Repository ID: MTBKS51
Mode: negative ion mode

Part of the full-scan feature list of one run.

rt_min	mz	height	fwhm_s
2.01	164.896	7.1e0	8
2.02	1007.272	2.3e1	6
2.02	1098.281	1.8e1	3
2.02	438.038	1.0e1	6
2.02	168.887	6.1e0	5
2.04	1691.562	5.1e0	3
2.05	133.053	5.5e1	4
2.05	105.938	5.1e0	3
2.05	130.090	2.8e1	3
2.05	145.936	8.0e0	4
2.06	390.101	1.4e1	4
2.06	1160.382	6.1e0	6
2.07	306.080	2.0e1	3
2.08	479.047	1.0e1	7
2.08	360.006	5.1e0	5
2.09	1079.333	2.3e1	4
2.10	161.048	1.8e1	11
2.11	172.065	1.7e1	5
2.11	178.983	8.0e0	4
2.11	1385.918	1.1e1	4
2.12	612.148	2.7e1	4
2.12	156.899	7.9e0	3
2.13	559.193	3.4e1	3
2.14	112.988	5.1e0	7
2.15	685.166	2.1e1	5
2.15	162.986	8.9e0	4
2.15	134.994	8.1e0	6
2.16	1538.945	1.0e1	4
2.16	1232.922	4.1e0	2
2.16	664.085	1.2e1	8
2.17	341.096	3.5e1	5
2.17	183.015	1.9e1	11
2.17	778.233	5.1e0	5
2.19	306.078	9.2e0	6
2.21	396.039	4.7e1	4
2.21	134.872	6.6e0	5
2.22	161.051	2.6e1	7
2.22	160.899	8.1e0	5
2.23	135.047	3.6e1	3
2.24	611.145	4.2e1	8
2.25	183.020	1.6e1	4
2.25	113.030	8.1e0	8
2.25	115.926	6.1e0	4
2.25	649.073	5.1e0	3
2.27	137.011	5.6e1	60
2.27	103.921	1.2e1	6
2.27	152.908	7.1e0	3
2.29	160.893	7.1e0	5
2.30	162.899	7.3e0	3
2.30	115.922	5.1e0	7
2.30	352.864	5.1e0	6
2.31	134.872	6.2e0	5
2.31	101.022	5.1e0	4
2.32	590.033	3.9e1	3
2.32	161.047	2.0e1	4
2.32	659.242	1.2e1	3
2.33	229.023	6.1e0	4
2.34	152.899	1.4e1	6
2.34	112.992	5.1e0	7
2.35	183.018	2.3e1	2
2.36	284.133	2.9e1	3
2.36	102.951	2.2e1	11
2.37	329.096	1.1e1	3
2.37	173.873	1.0e1	2
2.37	229.020	6.1e0	4
2.38	152.904	1.4e1	5
2.40	481.060	3.4e1	3
2.40	436.038	2.5e1	3
2.41	159.896	9.1e0	8
2.42	367.081	3.8e1	3
2.42	179.048	9.1e0	5
2.42	145.932	7.9e0	2
2.43	909.344	6.1e0	5
2.45	101.944	6.1e0	8
2.46	356.992	3.8e1	4
2.46	161.050	3.4e1	2
2.46	103.923	1.6e1	11
2.46	101.027	1.3e1	4
2.46	113.027	1.1e1	5
2.47	115.922	7.1e0	6
2.48	396.031	2.0e1	4
2.48	176.847	6.1e0	2
2.50	134.993	6.1e0	4
2.51	536.107	6.1e0	3
2.53	343.113	2.7e1	4
2.55	388.026	1.2e1	3
2.55	125.030	1.2e1	3
2.55	118.995	7.1e0	6
2.56	178.987	9.9e0	2
2.57	147.049	6.1e1	3
2.57	122.028	3.4e1	4
2.57	436.046	2.0e1	6
2.57	162.898	1.0e1	4
2.57	468.026	5.1e0	3
2.58	176.038	3.9e1	3
2.59	464.055	2.7e1	4
2.59	480.052	2.2e1	4
2.59	339.090	1.8e1	3
2.60	190.936	6.1e0	3
2.60	102.953	1.6e1	7
2.60	462.038	1.0e1	3
2.60	532.949	6.1e0	4
2.61	434.021	4.8e1	4
2.61	116.931	2.4e1	23
2.61	134.992	1.1e1	5
2.61	161.046	1.0e1	5
2.63	159.900	5.4e0	4
2.64	156.068	2.1e1	6
2.65	114.058	3.2e1	3
2.65	565.046	8.2e0	4
2.67	662.083	4.7e1	2
2.67	153.021	3.9e1	3
2.68	460.004	4.9e1	3
2.68	376.060	2.6e1	2
2.71	833.304	2.0e1	5
2.71	218.104	5.6e1	4
2.73	100.939	6.1e0	8
2.73	132.871	6.1e0	4
2.73	385.169	5.1e0	6
2.77	138.059	5.2e1	4
2.77	160.043	2.3e1	3
2.77	102.951	2.0e1	11
2.77	178.849	5.1e0	5
2.80	146.940	1.1e1	8
2.81	339.121	2.3e1	3
2.81	112.987	6.1e0	4
2.82	161.084	2.6e1	2
2.82	496.089	2.7e1	3
2.82	206.976	1.6e1	5
2.82	159.896	9.8e0	4
2.83	594.186	1.2e1	8
2.86	452.038	2.9e1	4
2.86	118.997	7.7e0	5
2.87	359.098	3.6e1	3
2.87	579.015	2.9e1	4
2.87	183.021	2.0e1	3
2.87	463.968	8.5e0	3
2.87	159.891	5.1e0	3
2.88	152.901	1.6e1	4
2.88	178.982	1.2e1	3
2.88	620.014	1.0e1	3
2.88	566.971	8.1e0	4
2.88	161.049	1.2e1	8
2.88	605.950	8.1e0	3
2.88	146.885	7.1e0	3
2.89	116.932	1.8e1	6
2.91	134.991	1.2e1	10
2.91	174.882	7.1e0	5
2.92	593.178	3.0e1	2
2.93	533.157	4.3e1	3
2.93	115.927	8.1e0	12
2.93	160.894	6.1e0	7
2.95	103.923	1.2e1	9
2.96	183.015	2.0e1	6
2.96	146.939	1.4e1	4
2.97	436.048	9.0e0	4
3.01	325.096	5.1e0	4
3.03	517.164	2.5e1	3
3.04	102.950	2.1e1	5
3.04	159.898	5.1e0	7
3.07	847.275	6.1e0	4
3.08	103.920	9.1e0	4
3.08	118.996	8.1e0	8
3.10	408.045	3.3e1	3
3.11	635.891	1.8e1	4
3.12	422.776	5.1e1	4
3.12	462.022	4.3e1	4
3.13	892.024	5.5e1	2
3.13	274.995	4.4e1	3
3.13	991.973	4.1e1	4
3.13	152.899	3.6e1	5
3.13	475.980	3.0e1	3
3.13	1332.069	2.8e1	3
3.13	857.099	2.7e1	4
3.13	515.993	2.4e1	4
3.13	504.003	1.9e1	4
3.13	210.906	1.1e1	3
3.13	115.924	1.1e1	7
3.13	869.098	1.0e1	5
3.14	452.028	5.4e1	3
3.14	516.975	3.1e1	4
3.14	257.993	1.4e1	3
3.15	514.973	3.7e1	4
3.15	393.007	2.4e1	4
3.15	799.109	5.2e1	3
3.15	226.880	1.8e1	3
3.17	183.017	1.6e1	6
3.20	162.896	1.2e1	5
3.21	153.022	2.7e1	3
3.21	103.924	8.4e0	5
3.21	134.992	8.1e0	6
3.21	478.072	8.1e0	4
3.22	191.038	5.2e1	2
3.22	161.087	4.3e1	3
3.22	470.022	1.8e1	4
3.22	102.952	1.6e1	6
3.24	471.023	1.6e1	2
3.24	145.930	6.1e0	3
3.25	679.250	1.2e1	2
3.25	496.179	4.1e0	5
3.26	159.902	8.3e0	3
3.26	118.992	6.1e0	3
3.27	206.979	1.3e1	7
3.28	486.054	4.6e1	3
3.28	206.974	1.0e1	4
3.28	105.944	6.1e0	2
3.28	115.921	5.1e0	4
3.30	389.133	1.8e1	3
3.30	195.066	1.4e1	3
3.30	162.904	6.1e0	3
3.31	343.074	3.8e1	3
3.31	766.152	3.6e1	4
3.31	102.949	2.3e1	6
3.33	451.126	2.7e1	2
3.34	152.905	7.1e0	3
3.36	380.044	2.5e1	3
3.37	209.049	4.7e1	4
3.37	165.061	2.4e1	3
3.37	137.010	4.9e1	9
3.39	978.127	5.9e1	3
3.39	1039.137	5.7e1	2
3.39	593.027	5.6e1	2
3.39	210.905	1.5e1	3
3.40	493.504	5.1e1	3
3.40	913.132	3.1e1	3
3.40	1001.067	1.0e1	3
3.41	935.068	5.5e1	3
3.41	975.074	4.8e1	2
3.41	641.089	3.6e1	2
3.41	947.042	3.0e1	4
3.41	821.168	2.5e1	4
3.41	247.843	2.3e1	4
3.42	813.148	6.2e1	3
3.42	345.916	5.4e1	3
3.42	609.107	5.0e1	4
3.42	499.983	4.8e1	4
3.42	152.898	3.3e1	5
3.42	893.116	3.0e1	3
3.42	578.116	2.2e1	4
3.42	529.011	6.4e1	4
3.42	568.972	3.0e1	3
3.42	1404.105	2.7e1	2
3.42	926.150	2.1e1	2
3.43	953.033	4.1e1	4
3.43	306.985	2.4e1	4
3.43	518.994	2.3e1	3
3.44	517.021	4.0e1	4
3.44	543.978	2.6e1	5
3.45	769.208	4.0e1	3
3.45	208.041	1.9e1	3
3.48	229.030	5.1e0	7
3.48	902.258	4.2e1	3
3.48	551.177	3.8e1	3
3.49	146.938	1.4e1	2
3.49	134.992	8.1e0	4
3.50	785.178	1.9e1	7
3.51	103.922	9.1e0	6
3.51	193.058	5.3e0	3
3.52	1019.372	3.5e1	4
3.53	206.979	1.5e1	5
3.53	991.357	1.5e1	5
3.53	178.981	1.0e1	6
3.54	247.067	3.3e1	4
3.54	429.148	3.2e1	3
3.54	152.905	1.2e1	5
3.55	493.109	3.8e1	2
3.55	117.937	7.7e0	5
3.55	837.075	7.1e0	5
3.56	162.985	1.5e1	7
3.58	323.136	4.9e1	3
3.58	195.074	1.0e1	3
3.59	112.985	4.7e0	4
3.59	784.161	3.3e1	5
3.60	137.011	5.2e1	28
3.61	549.256	5.9e1	2
3.61	396.141	3.1e1	3
3.61	610.138	1.4e1	2
3.61	548.135	1.0e1	6
3.61	146.945	9.1e0	7
3.62	134.994	1.2e1	4
3.62	901.254	8.1e0	5
3.63	102.952	1.5e1	3
3.63	152.899	9.6e0	6
3.63	115.923	7.1e0	5
3.63	262.860	6.1e0	3
3.64	463.055	1.6e1	4
3.64	178.985	9.1e0	4
3.66	116.928	2.8e1	4
3.66	146.936	1.1e1	4
3.66	438.036	6.1e0	4
3.67	206.977	1.3e1	6
3.67	183.018	1.2e1	5
3.67	162.893	9.1e0	4
3.68	683.250	4.7e1	4
3.68	112.987	4.1e0	6
3.69	684.271	2.0e1	4
3.69	118.996	9.1e0	8
3.70	299.087	3.4e1	4
3.70	436.045	1.3e1	4
3.70	801.300	1.1e1	4
3.70	247.067	5.6e1	4
3.70	190.054	1.5e1	4
3.71	611.123	7.1e0	4
3.72	351.122	5.5e1	3
3.73	178.981	1.7e1	4
3.74	870.130	3.2e1	4
3.74	102.949	2.0e1	3
3.74	179.054	6.1e0	4
3.74	101.946	4.1e0	5
3.75	223.064	6.0e1	3
3.75	824.129	2.9e1	4
3.75	103.921	1.1e1	8
3.75	940.074	6.1e0	5
3.75	744.082	3.4e1	3
3.75	1135.326	3.2e1	3
3.75	1139.217	2.9e1	4
3.75	103.925	1.5e1	4
3.75	162.988	1.0e1	4
3.76	161.050	2.5e1	3
3.77	415.050	2.2e1	3
3.77	113.027	8.1e0	4
3.78	416.020	6.1e0	2
3.80	102.953	1.8e1	2
3.81	466.086	1.9e1	2
3.82	520.016	1.8e1	4
3.83	811.299	6.2e1	5
3.83	861.126	5.5e1	3
3.83	439.047	3.6e1	4
3.83	487.057	2.3e1	4
3.84	485.042	6.4e1	5
3.84	1209.281	4.3e1	2
3.84	896.107	3.8e1	4
3.84	600.078	3.5e1	3
3.84	537.014	3.5e1	5
3.84	990.212	3.4e1	4
3.84	856.159	3.4e1	4
3.84	970.069	3.4e1	5
3.84	1309.242	2.1e1	3
3.85	427.108	5.9e1	4
3.85	421.094	5.6e1	2
3.85	922.126	4.2e1	3
3.85	237.081	4.1e1	4
3.85	527.041	3.6e1	3
3.85	305.972	3.3e1	4
3.85	812.313	3.1e1	5
3.85	232.044	3.1e1	3
3.85	371.111	2.9e1	4
3.85	863.128	2.8e1	3
3.85	511.990	2.6e1	4
3.85	420.065	2.5e1	5
3.85	443.051	2.5e1	3
3.85	113.025	2.3e1	3
3.85	969.070	2.1e1	3
3.85	913.143	1.9e1	5
3.85	733.282	1.4e1	4
3.86	179.072	6.0e1	3
3.86	526.044	5.9e1	4
3.86	509.989	3.9e1	3
3.86	455.105	2.2e1	4
3.86	158.944	7.1e0	4
3.86	629.974	4.0e1	5
3.87	646.972	2.3e1	4
3.88	594.151	5.5e1	4
3.89	651.246	2.5e1	3
3.89	521.018	1.0e1	4
3.92	234.075	1.5e1	3
3.93	259.018	1.9e1	3
3.94	977.128	4.7e1	2
3.94	861.183	4.3e1	5
3.94	499.054	2.9e1	2
3.94	476.068	2.9e1	3
3.95	944.175	4.9e1	3
3.95	475.057	3.7e1	3
3.95	557.015	3.2e1	3
3.95	152.901	2.0e1	3
3.97	390.137	5.8e1	4
3.97	739.213	4.4e1	3
3.97	990.208	2.4e1	3
3.97	183.016	2.0e1	10
3.98	873.135	6.4e1	4
3.98	1233.287	5.3e1	2
3.98	190.030	5.3e1	3
3.98	206.060	4.1e1	5
3.99	1194.257	4.8e1	3
3.99	822.105	1.1e1	4
3.99	117.932	9.1e0	9
4.00	836.374	5.3e1	3
4.00	735.167	3.3e1	3
4.00	121.031	2.4e1	2
4.00	306.080	1.7e1	5
4.01	769.209	2.6e1	5
4.03	841.316	6.3e1	3
4.03	473.168	4.1e1	2
4.03	487.114	2.6e1	2
4.03	648.108	1.1e1	4
4.03	195.072	6.4e1	4
4.03	552.189	4.8e1	3
4.03	651.089	3.5e1	2
4.03	811.292	2.9e1	5
4.03	784.147	1.4e1	4
